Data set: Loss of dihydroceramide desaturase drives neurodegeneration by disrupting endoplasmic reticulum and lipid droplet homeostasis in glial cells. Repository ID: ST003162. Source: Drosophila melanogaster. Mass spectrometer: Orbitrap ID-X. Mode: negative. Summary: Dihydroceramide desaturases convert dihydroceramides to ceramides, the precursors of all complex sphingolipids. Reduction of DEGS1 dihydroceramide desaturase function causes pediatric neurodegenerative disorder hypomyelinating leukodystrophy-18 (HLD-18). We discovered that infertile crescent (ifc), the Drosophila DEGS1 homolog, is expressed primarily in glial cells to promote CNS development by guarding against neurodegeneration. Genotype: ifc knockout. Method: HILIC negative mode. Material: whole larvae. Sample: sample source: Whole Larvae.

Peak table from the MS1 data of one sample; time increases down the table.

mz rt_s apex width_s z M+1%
141.021 608 2.3e4 5 - -
101.024 608 1.6e4 11 - -
91.022 610 1.1e5 5 - -
128.035 611 1.1e5 4 - -
88.988 611 1.2e4 6 - -
157.052 611 1.8e4 34 - -
114.056 612 5.1e4 5 - -
112.052 612 4.9e4 16 - -
91.030 614 3.0e4 11 - -
178.051 615 1.0e5 24 - -
90.010 615 2.7e4 10 - -
147.030 615 1.8e4 3 - -
180.067 615 1.4e4 3 1 10
141.021 615 2.4e4 19 - -
116.035 615 2.3e4 55 - -
91.022 617 1.1e5 4 - -
123.902 618 1.9e4 18 - -
121.041 618 1.7e4 10 - -
196.939 619 4.0e4 11 - -
113.036 619 2.4e4 15 - -
118.051 620 1.7e4 41 - -
87.009 620 1.4e4 36 - -
86.975 621 1.2e4 3 - -
74.025 622 2.9e4 17 - -
103.040 622 2.0e4 10 - -
134.047 622 1.9e4 36 - -
148.040 622 1.8e4 34 - -
113.036 623 2.3e4 5 - -
128.035 624 1.1e5 15 - -
196.939 624 4.1e4 17 - -
135.045 624 2.9e4 8 - -
112.986 624 2.1e4 78 - -
116.929 627 1.5e4 15 - -
86.975 627 1.3e4 8 - -
101.024 629 1.7e4 39 - -
91.022 631 1.3e5 11 - -
86.975 631 1.3e4 3 - -
128.035 632 1.0e5 5 - -
74.025 632 2.7e4 2 - -
82.030 633 1.6e4 8 - -
119.025 634 2.8e4 20 - -
147.030 634 2.3e4 2 - -
123.902 634 1.7e4 4 - -
133.014 634 1.3e4 3 - -
100.986 634 2.3e4 60 - -
86.975 634 1.3e4 3 - -
74.025 636 2.8e4 4 - -
91.030 636 2.6e4 7 - -
116.035 636 2.3e4 6 - -
121.041 636 1.8e4 18 - -
76.970 636 1.6e4 31 - -
95.980 636 1.4e4 15 - -
178.051 636 1.0e5 21 - -
114.056 636 6.0e4 8 - -
112.052 636 5.2e4 26 - -
113.036 636 2.1e4 3 - -
157.052 636 1.9e4 17 - -
148.040 636 1.9e4 149 - -
103.040 637 2.0e4 11 1 6
74.025 637 2.5e4 4 - -
114.056 639 5.3e4 3 - -
96.960 641 2.3e4 4 - -
141.021 641 2.3e4 10 - -
136.052 641 1.3e4 92 - -
123.902 641 2.1e4 23 - -
82.030 641 1.5e4 8 - -
147.030 641 1.5e4 3 - -
343.043 641 1.2e4 13 1 10
116.035 644 2.0e4 28 - -
157.052 644 1.9e4 14 - -
91.030 646 2.7e4 18 - -
113.036 646 2.3e4 11 - -
134.047 646 2.0e4 8 - -
95.980 646 1.4e4 37 - -
88.040 647 8.8e4 3 - -
121.041 647 1.7e4 41 1 9
111.020 647 1.3e4 44 - -
93.009 648 1.9e5 3 - -
119.025 648 2.4e4 5 - -
112.986 648 2.0e4 25 - -
86.975 648 1.2e4 4 - -
173.104 648 1.6e5 3 - -
131.083 648 7.2e4 3 - -
96.960 648 2.3e4 6 - -
103.040 648 2.0e4 3 - -
82.030 648 1.6e4 14 - -
141.021 649 2.1e4 6 - -
147.030 651 1.2e4 10 - -
93.010 653 1.6e5 4 - -
89.025 653 4.3e4 4 - -
113.036 654 2.0e4 8 - -
99.020 655 5.8e4 4 - -
97.041 656 3.0e4 4 - -
145.098 657 5.0e4 2 - -
178.060 657 3.0e4 20 - -
174.101 657 2.8e4 13 1 7
174.108 657 1.4e5 13 1 6
156.078 657 7.8e4 12 - -
132.086 657 4.5e4 13 - -
141.021 657 2.1e4 5 - -
173.101 657 1.6e4 4 - -
118.051 658 1.5e4 4 - -
173.109 658 1.2e4 8 - -
145.098 659 5.1e4 2 - -
157.052 659 1.6e4 4 - -
521.330 659 4.0e4 8 1 16
195.086 659 2.9e4 20 - -
347.215 659 1.8e4 10 - -
173.100 659 1.6e4 8 - -
695.442 659 1.4e4 8 1 23
369.198 659 1.4e4 10 - -
157.052 661 1.6e4 4 - -
97.041 663 3.0e4 3 - -
119.025 664 2.2e4 9 - -
141.021 664 2.2e4 5 - -
93.009 667 1.9e5 9 - -
113.036 667 2.3e4 11 - -
132.086 667 1.3e4 4 - -
112.052 668 4.4e4 8 - -
82.030 669 1.5e4 5 - -
131.083 670 1.6e5 6 - -
141.021 670 2.2e4 8 - -
100.986 670 2.1e4 12 - -
112.052 672 4.7e4 4 - -
119.025 672 2.5e4 8 - -
135.045 672 3.1e4 10 - -
134.047 672 2.1e4 36 - -
91.030 673 2.6e4 16 - -
113.036 673 2.3e4 8 - -
82.030 674 1.7e4 9 1 5
112.052 675 4.9e4 15 - -
119.025 675 2.5e4 2 1 8
141.021 675 2.3e4 4 - -
116.035 675 2.2e4 7 - -
118.051 675 1.5e4 19 - -
91.030 676 2.8e4 5 - -
99.020 677 7.0e4 3 - -
157.052 678 1.9e4 16 - -
87.009 678 1.5e4 62 - -
91.022 679 1.3e5 3 - -
128.035 679 1.1e5 20 - -
97.041 679 4.2e4 87 - -
196.939 679 3.1e4 17 - -
114.020 679 1.3e4 223 - -
178.051 680 9.9e4 19 - -
103.040 680 2.2e4 25 - -
95.980 680 1.2e4 14 - -
82.030 681 1.6e4 11 - -
91.030 681 2.8e4 3 - -
119.025 681 2.6e4 11 - -
89.024 682 6.1e4 39 - -
74.025 682 2.9e4 20 - -
113.036 682 2.6e4 10 - -
96.960 682 2.5e4 15 - -
178.051 682 9.7e4 3 1 5
130.087 682 5.3e4 65 - -
116.035 682 2.2e4 7 1 4
112.986 682 2.1e4 35 - -
121.041 682 1.8e4 6 - -
118.051 682 1.5e4 35 - -
111.020 682 1.2e4 133 - -
141.021 683 2.4e4 14 - -
91.022 684 1.1e5 4 - -
191.020 684 5.4e4 4 1 6
146.046 684 1.5e4 3 - -
117.019 684 1.3e4 81 - -
180.067 684 1.2e4 4 1 6
147.030 684 1.1e5 3 1 5
133.014 684 3.1e4 3 - -
123.902 684 2.3e4 95 - -
129.019 684 1.5e4 3 - -
154.062 684 1.5e4 3 - -
341.108 684 1.4e4 3 - -
90.010 686 2.6e4 37 - -
128.035 686 1.1e5 9 - -
91.030 686 2.7e4 5 - -
119.025 686 2.7e4 9 - -
91.022 688 1.3e5 3 - -
121.041 688 1.7e4 8 - -
99.020 689 7.7e4 27 - -
88.040 689 9.0e4 6 - -
76.970 689 1.5e4 58 - -
135.045 691 3.1e4 6 - -
141.021 691 2.3e4 4 - -
173.104 693 3.2e4 6 - -
157.052 693 1.8e4 5 - -
88.041 695 9.3e4 3 - -
96.960 695 2.4e4 13 - -
91.030 695 2.7e4 10 - -
91.022 697 1.3e5 5 - -
90.010 697 2.6e4 13 - -
93.001 698 3.8e4 48 - -
116.035 698 2.3e4 16 - -
196.939 698 3.7e4 17 - -
74.025 698 2.7e4 9 - -
147.030 699 2.2e4 8 - -
82.030 699 1.6e4 4 - -
89.024 700 5.6e4 2 - -
96.960 700 2.5e4 5 - -
178.051 701 9.9e4 6 - -
91.030 702 2.6e4 6 - -
103.040 702 2.2e4 11 - -
99.020 703 7.1e4 3 - -
96.960 703 2.5e4 4 - -
98.025 704 3.7e4 32 - -
116.035 704 2.2e4 8 - -
91.030 705 2.8e4 6 - -
113.036 705 2.3e4 25 - -
76.970 705 1.5e4 4 - -
88.040 705 8.8e4 3 - -
141.021 705 2.2e4 9 - -
121.041 706 1.6e4 29 - -
128.035 707 1.1e5 3 - -
178.051 707 1.0e5 7 - -
89.024 707 6.0e4 24 - -
196.939 707 4.0e4 8 - -
116.072 707 2.3e4 58 - -
103.040 707 2.1e4 2 - -
82.030 707 1.7e4 6 - -
96.960 707 2.4e4 3 - -
103.040 707 2.3e4 9 - -
74.025 709 2.8e4 7 - -
83.025 709 4.7e4 85 - -
96.960 710 2.2e4 3 - -
147.030 710 1.9e4 4 - -
95.980 710 1.3e4 28 - -
116.072 711 2.2e4 110 - -
116.035 712 2.0e4 5 - -
91.030 712 2.6e4 4 - -
82.030 713 1.7e4 9 - -
178.051 715 9.9e4 8 - -
83.025 715 4.6e4 3 - -
113.036 715 2.3e4 10 - -
141.021 715 2.2e4 14 - -
76.970 715 1.5e4 23 - -
196.939 716 4.4e4 4 - -
103.040 716 2.3e4 13 - -
116.035 716 2.1e4 6 1 4
216.925 716 1.2e4 46 - -
88.040 716 8.8e4 3 - -
91.030 716 2.7e4 4 - -
96.960 716 1.9e4 3 - -
112.052 717 5.0e4 36 - -
118.051 717 1.5e4 98 - -
91.022 718 1.2e5 3 - -
128.035 718 1.1e5 18 - -
147.030 718 3.8e4 3 - -
133.014 718 1.5e4 3 - -
145.062 718 1.3e4 3 - -
178.051 719 9.7e4 4 - -
74.025 720 2.8e4 10 - -
91.022 721 1.4e5 15 - -
119.025 721 2.4e4 4 - -
116.929 721 1.2e4 11 - -
91.030 722 2.7e4 6 - -
90.010 722 2.4e4 21 - -
157.052 722 1.9e4 13 - -
87.009 722 1.5e4 11 - -
95.980 722 1.2e4 35 - -
178.051 723 9.4e4 9 - -
196.939 723 5.8e4 4 - -
83.025 724 3.7e4 5 - -
91.022 724 1.2e5 5 - -
100.986 724 8.9e4 3 - -
99.020 724 5.9e4 3 - -
144.975 724 3.1e4 4 - -
157.052 724 1.7e4 8 - -
128.035 725 9.7e4 10 - -
130.087 725 4.8e4 30 - -
74.025 725 2.4e4 3 - -
89.024 726 5.2e4 15 - -
93.001 726 3.6e4 8 - -
98.025 726 3.3e4 9 - -
103.040 726 2.3e4 5 - -
74.025 728 2.1e4 3 - -
122.968 728 1.7e5 3 - -
188.939 729 1.5e5 3 - -
228.932 729 1.4e5 3 - -
196.939 729 9.9e4 6 - -
99.007 730 3.1e4 4 - -
83.025 731 3.5e4 4 - -
258.913 732 3.5e4 13 - -
218.921 732 2.0e4 14 - -
612.796 732 1.7e4 4 - -
156.946 733 9.7e4 10 - -
93.009 734 1.5e5 26 - -
103.040 734 2.0e4 36 - -
135.045 735 3.2e4 42 - -
236.931 735 1.2e4 14 - -
196.939 736 9.5e4 5 - -
506.835 736 3.9e4 4 - -
93.001 736 3.0e4 4 - -
546.824 736 1.4e4 6 - -
718.763 736 1.3e4 6 - -
128.035 736 1.0e5 5 - -
347.885 736 7.1e4 7 - -
367.881 736 5.6e4 6 1 6
612.798 736 4.0e4 6 1 11
96.988 736 3.8e4 6 - -
147.963 736 3.6e4 8 - -
187.955 736 3.3e4 10 - -
482.872 736 2.5e4 6 - -
546.827 736 2.3e4 6 - -
824.728 736 1.9e4 6 - -
189.943 736 1.8e4 11 - -
253.927 736 1.5e4 10 - -
99.020 737 6.4e4 7 - -
171.960 737 2.0e4 11 - -
141.021 737 1.6e4 3 - -
293.920 737 1.5e4 9 - -
270.943 738 1.8e5 10 - -
310.935 738 1.1e5 9 1 4
440.861 738 8.8e4 6 1 4
202.953 738 5.8e4 10 - -
506.832 738 5.5e4 7 1 4
244.963 738 4.3e4 9 - -
96.988 738 3.8e4 7 - -
416.899 738 3.5e4 7 1 6
140.978 738 2.8e4 12 - -
269.959 738 2.2e4 9 - -
246.981 738 2.0e4 11 - -
76.970 738 1.9e4 22 - -
150.962 738 1.7e4 13 - -
286.974 738 1.6e4 8 - -
87.009 738 1.4e4 53 - -
227.948 738 1.4e4 11 - -
256.927 738 1.3e4 9 - -
190.944 738 1.2e4 11 - -
174.957 738 9.8e4 9 - -
376.906 738 6.6e4 8 1 6
184.968 738 5.5e4 10 - -
355.872 738 3.4e4 5 - -
182.989 738 3.0e4 10 - -
181.009 738 2.8e4 12 - -
375.868 738 2.8e4 4 - -
272.922 738 2.2e4 8 - -
190.955 738 1.7e4 11 - -
840.702 738 1.3e4 5 - -
99.006 739 1.1e5 7 - -
178.051 739 9.6e4 29 - -
112.052 739 4.7e4 13 - -
138.999 739 3.1e4 13 - -
522.808 739 2.6e4 7 1 12
562.798 739 1.5e4 5 - -
142.996 739 4.5e4 13 - -
408.854 739 3.0e4 10 - -
628.771 739 2.3e4 5 - -
203.987 739 2.0e4 11 - -
498.845 739 1.6e4 6 - -
173.488 739 1.3e4 13 - -
168.962 739 1.3e4 12 - -
125.981 739 1.2e4 11 - -
128.035 740 9.0e4 3 - -
99.020 740 6.1e4 4 - -
163.994 740 3.4e4 13 - -
522.806 740 3.4e4 5 1 10
98.022 740 1.8e4 13 - -
83.025 740 4.1e4 3 - -
141.017 740 3.3e4 12 - -
562.800 740 1.5e4 4 - -
750.712 740 1.2e4 4 - -
202.079 741 1.5e5 23 - -
416.842 741 1.3e5 7 1 7
456.834 741 5.0e4 7 1 6
284.898 741 3.8e4 8 - -
392.881 741 3.3e4 8 - -
95.986 741 2.4e4 3 - -
432.873 741 2.3e4 6 - -
363.859 741 1.9e4 6 1 27
644.743 741 1.7e4 5 - -
326.908 741 5.8e4 8 1 4
392.880 741 3.4e4 6 - -
472.808 741 3.3e4 6 - -
383.855 741 1.3e4 4 - -
371.846 741 1.3e4 3 1 31
538.782 742 2.7e4 5 - -
424.828 742 2.3e4 9 - -
269.901 742 1.6e4 9 - -
180.952 743 1.5e5 4 - -
286.916 743 9.3e4 10 1 4
554.751 743 1.5e4 6 - -
578.774 743 1.5e4 5 - -
368.842 743 1.2e4 9 - -
274.887 743 1.2e4 12 - -
366.843 743 1.3e5 8 - -
432.816 743 8.4e4 6 1 8
554.755 743 2.4e4 7 - -
488.782 743 2.2e4 3 - -
538.779 743 2.1e4 7 - -
288.896 743 1.8e4 10 - -
371.846 743 1.5e4 3 - -
448.847 743 1.4e4 9 - -
660.721 743 1.2e4 5 - -
99.006 743 9.3e4 8 - -
180.952 744 1.6e5 2 - -
118.958 744 7.1e4 2 - -
342.882 744 4.6e4 9 - -
206.911 744 3.9e4 12 - -
448.848 744 1.3e4 4 - -
163.937 744 1.2e4 15 - -
